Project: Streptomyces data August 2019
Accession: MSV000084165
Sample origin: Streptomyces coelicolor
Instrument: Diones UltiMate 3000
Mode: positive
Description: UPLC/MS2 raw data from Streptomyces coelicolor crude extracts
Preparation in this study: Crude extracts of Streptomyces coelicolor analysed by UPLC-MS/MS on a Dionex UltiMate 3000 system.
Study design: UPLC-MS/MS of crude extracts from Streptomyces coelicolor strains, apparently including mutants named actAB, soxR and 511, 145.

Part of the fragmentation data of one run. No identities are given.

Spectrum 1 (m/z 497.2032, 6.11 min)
moz = { 79.014,84.045,126.055,129.103,132.048,138.055,144.066,168.065,186.076,204.087,263.252,462.528 };
height = { 442,532,5883,429,478,9999,856,4211,3752,3901,487,529 };

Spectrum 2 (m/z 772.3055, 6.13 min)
moz = { 59.028,63.994,72.929,79.064,95.899,126.055,138.055,144.066,168.066,182.018,186.076,187.860,271.804,276.109,352.275,430.830 };
height = { 728,622,800,689,798,7343,9999,1139,5942,715,5590,874,764,8114,825,837 };

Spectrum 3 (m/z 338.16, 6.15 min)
moz = { 70.066,72.082,84.082,95.050,129.103,194.118,208.097,210.076,220.097,226.108,238.108,250.109,274.146,284.128,302.138,308.081,320.150,338.160 };
height = { 705,183,534,2119,499,222,806,1970,2954,287,1703,177,465,224,1581,503,3733,9999 };

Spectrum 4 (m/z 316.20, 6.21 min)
moz = { 70.066,84.082,86.097,112.088,116.071,175.120,185.104,203.114,257.150,271.177,316.198 };
height = { 1147,1015,1556,315,1247,541,715,9999,1063,1891,5180 };

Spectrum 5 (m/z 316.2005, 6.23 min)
moz = { 70.066,72.082,84.082,86.097,116.071,132.102,175.120,203.114,257.149,271.177,316.198 };
height = { 1004,415,572,1549,1194,339,359,9999,852,1548,4104 };

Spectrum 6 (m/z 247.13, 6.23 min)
moz = { 60.046,72.082,84.082,86.097,102.056,112.040,118.087,130.050,141.102,144.028,159.113,183.113,187.108,205.119 };
height = { 3164,9999,430,785,3537,366,9687,2024,606,875,333,532,451,379 };

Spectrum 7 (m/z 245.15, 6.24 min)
moz = { 69.071,86.097,132.066,142.032,170.027,245.150 };
height = { 305,9999,890,4785,1348,329 };

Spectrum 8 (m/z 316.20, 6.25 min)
moz = { 70.066,72.082,84.082,86.097,116.071,175.120,185.104,187.108,203.114,257.150,271.177,316.198 };
height = { 1377,467,607,1598,2490,652,732,492,9999,1016,1600,5053 };

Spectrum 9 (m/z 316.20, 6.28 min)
moz = { 70.066,84.082,86.097,116.071,183.078,185.104,187.108,203.114,257.151,271.176,316.198 };
height = { 1865,1024,1622,7060,771,320,1316,9999,835,1072,4389 };

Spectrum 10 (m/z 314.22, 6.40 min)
moz = { 70.066,72.082,84.082,86.097,96.081,98.097,112.088,129.102,141.102,157.145,158.117,171.113,183.124,201.135,227.139,255.170,297.193,314.219 };
height = { 1948,211,568,859,1152,639,294,264,831,655,214,513,798,642,824,4814,1782,9999 };

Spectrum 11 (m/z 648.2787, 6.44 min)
moz = { 53.038,67.072,73.999,92.871,110.103,128.071,138.055,144.066,168.066,173.092,186.077,191.103,239.103,257.113,301.139,320.145,640.094 };
height = { 474,577,583,650,546,3259,4477,1348,2385,2419,2712,9999,701,1389,4111,5908,829 };

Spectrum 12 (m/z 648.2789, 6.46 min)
moz = { 92.937,126.056,128.071,138.055,144.066,168.066,173.092,186.077,191.103,257.114,301.139,302.133,320.145,329.135,463.203,513.736 };
height = { 396,531,3105,3881,1030,1717,3315,1985,9999,2656,4812,994,5825,556,2033,475 };

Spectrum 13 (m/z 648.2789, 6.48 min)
moz = { 128.071,138.055,144.066,168.066,173.093,186.076,191.103,257.114,301.141,302.136,320.145,329.136,463.203 };
height = { 3527,3447,657,1495,2839,2362,9999,632,4043,740,4299,884,1971 };

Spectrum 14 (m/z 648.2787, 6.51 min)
moz = { 128.071,138.055,144.066,168.066,173.093,186.077,191.103,246.295,252.080,257.114,293.793,301.139,302.135,320.146,329.137,384.832,446.902,463.205 };
height = { 2219,4101,2046,2193,2617,2077,9999,424,427,906,482,4113,1878,4238,649,471,486,1866 };

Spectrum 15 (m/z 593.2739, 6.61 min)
moz = { 66.968,70.066,110.072,156.077,157.097,197.091,243.110,254.114,340.162,396.326,397.185,420.187,506.196,575.254,593.267 };
height = { 363,5756,4641,9999,1595,1089,1411,324,1787,354,445,372,352,649,2654 };

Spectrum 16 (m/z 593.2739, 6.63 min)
moz = { 70.066,110.072,156.077,157.098,197.093,225.099,243.110,254.114,340.162,397.181,420.187,575.257,593.269 };
height = { 5707,3755,9999,1505,1005,309,1311,332,1499,626,702,381,2717 };

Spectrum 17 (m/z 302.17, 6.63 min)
moz = { 84.082,126.092,185.129,213.124 };
height = { 1316,9999,303,1074 };

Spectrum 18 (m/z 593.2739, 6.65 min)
moz = { 70.066,110.072,156.077,157.097,167.082,197.092,243.109,254.113,322.151,340.162,397.184,420.189,575.257,593.269 };
height = { 5576,3816,9999,1766,551,1001,984,466,428,1516,640,492,759,2793 };

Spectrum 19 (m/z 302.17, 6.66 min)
moz = { 84.082,126.092,185.129,213.124 };
height = { 1257,9999,320,1070 };

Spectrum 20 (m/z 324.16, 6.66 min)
moz = { 70.066,165.100,166.084,235.106,253.116,283.038,306.142 };
height = { 499,635,1838,2668,9999,607,478 };

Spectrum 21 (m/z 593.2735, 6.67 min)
moz = { 70.066,110.072,127.087,155.082,156.077,157.097,197.092,225.099,243.109,253.093,254.113,340.161,397.184,420.188,547.263,575.256,593.268 };
height = { 5200,3835,315,316,9999,1704,728,514,963,327,568,1781,527,419,475,704,3071 };

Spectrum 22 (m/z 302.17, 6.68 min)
moz = { 84.082,126.092,185.129,213.124 };
height = { 1246,9999,333,1092 };

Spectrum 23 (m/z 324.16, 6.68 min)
moz = { 70.066,84.082,165.100,166.084,234.122,235.106,253.116,283.037 };
height = { 663,440,522,1634,362,2484,9999,1323 };

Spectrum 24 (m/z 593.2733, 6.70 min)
moz = { 70.066,110.072,127.087,155.082,156.077,157.097,185.093,197.093,225.098,243.109,253.095,254.115,322.152,340.162,397.184,420.188,575.258,593.267 };
height = { 5439,4206,303,303,9999,1701,406,929,614,1039,305,452,422,1564,738,372,747,3071 };

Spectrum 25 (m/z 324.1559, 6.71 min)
moz = { 70.066,84.082,86.097,166.084,235.105,253.116,283.038,301.049,324.153 };
height = { 1214,352,378,1710,2795,9999,2202,695,6054 };

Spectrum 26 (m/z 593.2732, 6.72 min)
moz = { 70.066,110.072,156.077,157.097,185.093,197.092,214.119,225.099,243.109,253.094,254.113,322.153,340.162,397.183,420.191,575.257,593.269 };
height = { 5649,4145,9999,1676,375,909,400,429,1034,316,558,393,1523,695,411,651,2900 };

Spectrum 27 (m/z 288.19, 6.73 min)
moz = { 70.066,84.082,116.071,126.092,143.118,189.124,242.187,288.192 };
height = { 428,2614,316,9999,973,420,2118,1442 };

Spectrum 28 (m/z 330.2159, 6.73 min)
moz = { 70.066,86.097,95.061,112.087,115.087,116.071,132.102,157.097,182.093,187.108,199.120,217.130,271.169,330.214 };
height = { 1050,959,418,603,495,1365,900,614,1048,516,897,9999,575,4001 };

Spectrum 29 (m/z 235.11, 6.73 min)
moz = { 60.045,87.056,91.055,120.081,144.081,160.076,162.092,187.087,189.103,207.113,217.097,235.108 };
height = { 1739,1011,434,9999,619,543,2311,310,815,5908,310,3789 };

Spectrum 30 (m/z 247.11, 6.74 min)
moz = { 72.082,118.087,130.065,132.081,144.081,146.060,156.081,160.076,170.060,174.092,184.076,188.071,201.103,202.087,212.071,229.097,230.082,247.107 };
height = { 1207,776,711,525,1119,419,9999,317,939,2427,882,1885,314,701,457,1096,3061,751 };

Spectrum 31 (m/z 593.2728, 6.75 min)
moz = { 70.066,110.072,156.077,157.097,185.092,197.092,225.098,243.109,254.114,322.152,340.162,397.185,420.190,547.260,575.256,593.269 };
height = { 5346,4162,9999,1795,333,897,584,941,436,392,1764,683,416,330,743,3444 };

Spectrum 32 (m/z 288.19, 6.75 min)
moz = { 84.082,126.092,143.118,189.124,242.187,288.192 };
height = { 2541,9999,977,347,2219,1529 };

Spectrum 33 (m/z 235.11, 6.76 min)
moz = { 60.046,87.056,91.055,120.081,144.081,160.076,162.092,189.103,207.113,217.097,235.108 };
height = { 1605,1142,348,9999,644,474,2262,837,5634,322,3674 };

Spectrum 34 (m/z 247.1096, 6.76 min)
moz = { 72.082,118.087,130.065,132.081,144.081,146.060,156.081,160.076,170.060,174.092,184.076,188.071,201.103,202.087,212.071,229.097,230.081,247.108 };
height = { 1102,672,709,453,1102,363,9999,382,981,2524,883,1878,388,850,441,1244,3195,903 };

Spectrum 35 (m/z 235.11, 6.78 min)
moz = { 60.046,87.056,91.055,120.081,144.081,160.076,162.092,189.102,207.113,217.097,235.108 };
height = { 1701,1126,453,9999,599,496,2175,727,5927,352,3757 };

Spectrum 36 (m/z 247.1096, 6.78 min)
moz = { 72.082,118.087,130.066,132.081,144.081,156.081,160.076,168.081,170.060,174.092,183.092,184.076,188.071,202.086,212.071,229.097,230.081,247.108 };
height = { 1067,550,698,421,1216,9999,393,403,938,2583,311,888,1693,702,501,1093,2922,872 };

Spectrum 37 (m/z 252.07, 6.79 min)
moz = { 52.037,69.067,70.066,72.082,84.082,86.097,136.062,162.078,188.058,192.051,206.068,234.062,238.202,252.073 };
height = { 114,106,169,154,261,132,2106,3379,934,2035,1788,2044,114,9999 };

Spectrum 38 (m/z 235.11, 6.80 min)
moz = { 60.046,87.056,91.055,120.081,144.081,158.060,160.076,162.092,187.087,189.103,207.113,217.097,235.108 };
height = { 1770,1026,354,9999,540,370,477,2257,317,861,6078,386,3813 };

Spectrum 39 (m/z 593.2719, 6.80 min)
moz = { 52.906,70.066,110.072,142.979,156.077,157.098,167.082,192.929,225.099,243.110,254.115,310.027,340.163,397.183,593.265 };
height = { 356,5727,5122,437,9999,2424,411,420,578,1499,541,400,1896,461,4077 };

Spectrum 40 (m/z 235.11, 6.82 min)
moz = { 60.045,87.056,91.055,120.081,144.081,158.060,160.076,162.092,189.102,207.113,217.097,235.108 };
height = { 1688,1096,455,9999,577,482,555,2121,825,5961,350,3662 };

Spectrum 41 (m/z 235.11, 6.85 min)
moz = { 60.046,87.056,91.055,120.081,144.081,158.061,160.076,162.092,189.103,207.113,235.108 };
height = { 1794,1152,449,9999,599,730,407,2344,782,6142,4082 };

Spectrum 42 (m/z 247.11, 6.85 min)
moz = { 70.066,72.082,86.097,118.087,130.066,144.081,156.081,168.082,170.060,174.092,184.076,188.071,201.103,202.087,212.071,229.098,230.082,247.108 };
height = { 489,1066,475,474,728,931,9999,509,986,2302,688,1650,502,806,539,1343,2842,1001 };

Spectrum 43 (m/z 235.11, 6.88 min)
moz = { 60.045,70.066,87.056,91.055,120.081,144.081,146.061,158.060,160.076,162.091,189.104,207.113,235.108 };
height = { 1636,370,976,354,9999,477,397,1120,475,2330,871,6205,3921 };

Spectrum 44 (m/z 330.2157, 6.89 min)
moz = { 70.066,86.097,95.061,112.088,115.087,116.071,132.102,157.098,182.093,187.108,199.119,217.130,271.164,330.214 };
height = { 712,1251,388,498,512,1082,706,514,745,550,780,9999,474,3659 };

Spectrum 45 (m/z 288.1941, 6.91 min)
moz = { 70.066,84.082,107.050,126.092,129.103,143.118,189.125,242.187,288.192 };
height = { 500,2600,317,9999,411,914,484,1855,1369 };

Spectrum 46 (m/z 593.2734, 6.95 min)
moz = { 70.066,110.072,156.077,157.097,185.092,197.092,243.108,322.148,340.161,388.233,397.185,420.190,433.950,525.189,593.266 };
height = { 4384,3693,9999,1546,405,450,437,358,2025,369,457,482,479,463,2065 };

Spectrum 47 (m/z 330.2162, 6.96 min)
moz = { 70.066,72.082,84.045,84.082,86.097,112.088,116.071,129.103,132.102,157.098,182.093,187.108,199.120,217.130,330.214 };
height = { 1428,576,490,859,1412,492,2226,569,923,453,652,1276,1013,9999,3464 };

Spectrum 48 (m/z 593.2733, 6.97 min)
moz = { 55.972,61.895,70.066,110.072,156.077,157.097,186.213,201.810,243.109,340.162,348.722,392.195,397.186,558.284,593.268 };
height = { 397,347,3991,3506,9999,1761,428,601,578,1741,402,558,493,549,2649 };

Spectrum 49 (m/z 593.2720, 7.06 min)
moz = { 70.066,110.072,156.077,157.098,167.081,225.099,243.110,340.161,392.196,397.185,575.252,593.267 };
height = { 5117,4218,9999,1638,327,465,1221,1583,377,398,426,2419 };

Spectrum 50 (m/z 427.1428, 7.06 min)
moz = { 56.051,70.066,97.029,98.061,118.033,134.028,136.062,144.066,153.102,155.118,176.038,178.073,183.112,186.059,206.068,232.064,245.114,328.151 };
height = { 379,1131,2016,1064,461,758,9999,6098,643,510,534,784,682,654,1776,407,1691,780 };

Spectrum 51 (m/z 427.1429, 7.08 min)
moz = { 56.051,70.066,97.029,98.061,118.033,134.027,136.062,144.066,148.043,160.043,176.038,178.073,183.113,186.058,206.068,232.064,245.113,328.150 };
height = { 355,818,2054,1130,431,973,9999,6147,349,533,410,367,446,659,947,471,1236,592 };

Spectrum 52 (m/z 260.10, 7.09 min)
moz = { 70.066,84.081,99.056,115.051,127.051,130.065,134.061,146.060,157.077,158.060,175.087,214.097,242.093 };
height = { 485,471,627,2221,993,4799,1348,2331,871,470,668,812,9999 };

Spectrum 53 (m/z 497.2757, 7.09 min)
moz = { 72.082,84.082,129.103,186.124,197.093,364.199,382.208,497.273 };
height = { 391,1566,9999,2355,801,889,750,488 };

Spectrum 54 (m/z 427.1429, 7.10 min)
moz = { 56.050,70.066,97.029,98.061,118.033,134.027,136.062,144.066,160.043,176.037,186.058,206.068,232.064,245.114,328.151 };
height = { 369,376,1993,1028,536,989,9999,6083,505,385,653,529,388,639,345 };

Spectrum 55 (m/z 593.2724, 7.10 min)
moz = { 70.066,110.072,156.077,157.098,197.091,225.099,243.109,254.114,340.162,397.184,575.257,593.268 };
height = { 6327,4336,9999,1456,893,613,1149,769,1400,596,522,2861 };

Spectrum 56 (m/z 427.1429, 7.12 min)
moz = { 56.051,97.029,98.061,118.033,134.027,136.062,144.066,148.043,160.043,176.038,186.058,232.064,245.114 };
height = { 441,1843,987,559,830,9999,5927,303,437,325,556,475,373 };

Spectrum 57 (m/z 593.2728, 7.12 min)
moz = { 70.066,110.072,156.077,157.097,197.092,225.098,243.109,254.114,322.152,340.162,397.181,420.189,547.262,557.245,575.257,593.267 };
height = { 5678,4389,9999,1496,626,374,980,521,432,1571,453,401,399,419,597,3073 };

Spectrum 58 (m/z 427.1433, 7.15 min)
moz = { 56.051,97.029,98.061,118.033,134.027,136.062,144.066,160.043,169.032,176.038,186.059,232.064 };
height = { 424,2019,1045,467,962,9999,6025,504,354,417,702,419 };

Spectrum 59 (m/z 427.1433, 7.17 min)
moz = { 56.051,97.029,98.061,118.032,134.027,136.062,144.066,160.043,186.059,245.113 };
height = { 373,1803,1069,515,982,9999,6000,315,538,316 };

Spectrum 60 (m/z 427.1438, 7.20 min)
moz = { 84.082,97.029,98.061,118.033,134.027,136.062,144.066,160.043,186.059 };
height = { 304,2457,1019,554,983,9999,5825,721,558 };

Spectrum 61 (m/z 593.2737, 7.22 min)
moz = { 70.066,110.072,156.077,157.097,167.082,197.093,225.099,243.109,340.162,397.183,420.185,547.258,575.257,593.269 };
height = { 5952,4060,9999,2191,494,771,639,804,1267,649,331,541,337,3098 };

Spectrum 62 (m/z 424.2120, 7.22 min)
moz = { 84.082,129.103,147.114,171.114,189.124,194.081,424.210 };
height = { 1108,2717,390,629,9999,740,457 };

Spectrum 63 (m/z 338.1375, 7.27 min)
moz = { 70.030,70.066,84.082,86.097,120.081,127.051,129.103,145.061,166.087,173.056,173.093,177.103,223.108,274.118 };
height = { 1333,661,1153,652,9999,1848,584,3481,8598,1932,818,1750,1677,2257 };

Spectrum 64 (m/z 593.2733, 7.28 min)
moz = { 70.066,110.072,138.056,156.077,157.098,340.164,526.218,550.408,593.265 };
height = { 5327,4057,632,9999,2254,2386,709,638,3130 };

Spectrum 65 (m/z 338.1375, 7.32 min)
moz = { 70.030,84.045,84.082,86.097,99.056,100.040,120.081,127.051,145.061,166.087,173.056,173.093,177.103,223.109,274.119 };
height = { 1476,423,848,399,481,490,9999,2585,3342,8525,2141,468,1763,1817,2467 };

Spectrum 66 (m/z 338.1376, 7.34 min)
moz = { 70.030,84.045,84.082,86.097,99.056,100.040,117.066,120.081,127.050,128.035,145.061,166.087,173.056,177.103,223.108,274.119 };
height = { 1164,534,341,398,515,732,340,9999,2146,473,3762,9125,2331,1694,1772,2536 };

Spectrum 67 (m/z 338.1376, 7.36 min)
moz = { 70.030,84.045,99.056,100.040,120.081,127.051,128.035,145.061,166.087,173.056,177.103,223.108,274.119 };
height = { 1163,312,408,496,9999,2450,314,3374,8305,2038,1741,1648,2159 };

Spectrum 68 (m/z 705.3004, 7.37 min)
moz = { 126.056,128.071,138.055,144.066,147.077,168.066,173.093,185.092,186.077,248.125,301.140,314.135,329.137,359.157,377.167,502.227,520.226,590.304 };
height = { 1027,2834,3818,1632,471,1684,699,3977,970,9999,4177,2636,602,2773,7958,622,1774,537 };

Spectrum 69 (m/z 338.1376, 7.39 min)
moz = { 70.030,99.056,100.040,120.081,127.051,128.035,145.061,155.046,166.087,173.056,177.103,223.108,274.119 };
height = { 1595,427,568,9999,2639,414,3742,322,9125,2290,1846,1709,2573 };

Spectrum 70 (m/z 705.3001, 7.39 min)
moz = { 126.056,128.071,138.055,144.066,168.066,173.092,185.092,186.076,191.104,230.115,248.124,301.140,314.136,329.135,359.153,377.167,520.225,557.500 };
height = { 467,3520,2915,752,1759,569,2815,1926,648,582,9999,3657,2225,677,2293,6161,1560,456 };

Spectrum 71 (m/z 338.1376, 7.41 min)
moz = { 70.030,99.056,100.040,120.081,127.051,145.061,166.087,173.056,177.103,223.108,274.119 };
height = { 1160,446,600,9999,2622,3535,9018,2159,1664,1658,2331 };

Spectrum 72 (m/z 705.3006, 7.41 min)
moz = { 126.056,128.071,138.055,144.065,167.083,168.066,173.093,185.092,186.076,191.103,230.115,248.124,301.140,314.135,329.135,359.158,377.166,520.225 };
height = { 709,3545,3872,713,451,2391,1538,2707,1687,737,571,9999,4126,2419,698,2756,8388,1963 };

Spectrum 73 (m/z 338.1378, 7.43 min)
moz = { 70.030,84.045,84.082,99.056,100.040,120.081,127.051,145.061,166.087,173.056,177.102,223.108,274.119 };
height = { 1284,362,301,569,541,9999,2568,3654,9066,2029,1571,1916,2502 };

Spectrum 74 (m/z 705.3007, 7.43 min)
moz = { 128.071,138.055,144.066,168.066,173.093,185.093,186.077,248.125,301.140,314.134,329.135,347.168,359.156,377.167,440.194,489.137,520.222 };
height = { 4506,6132,888,3635,1296,4006,2357,9999,4206,865,893,656,2954,7924,768,863,1252 };
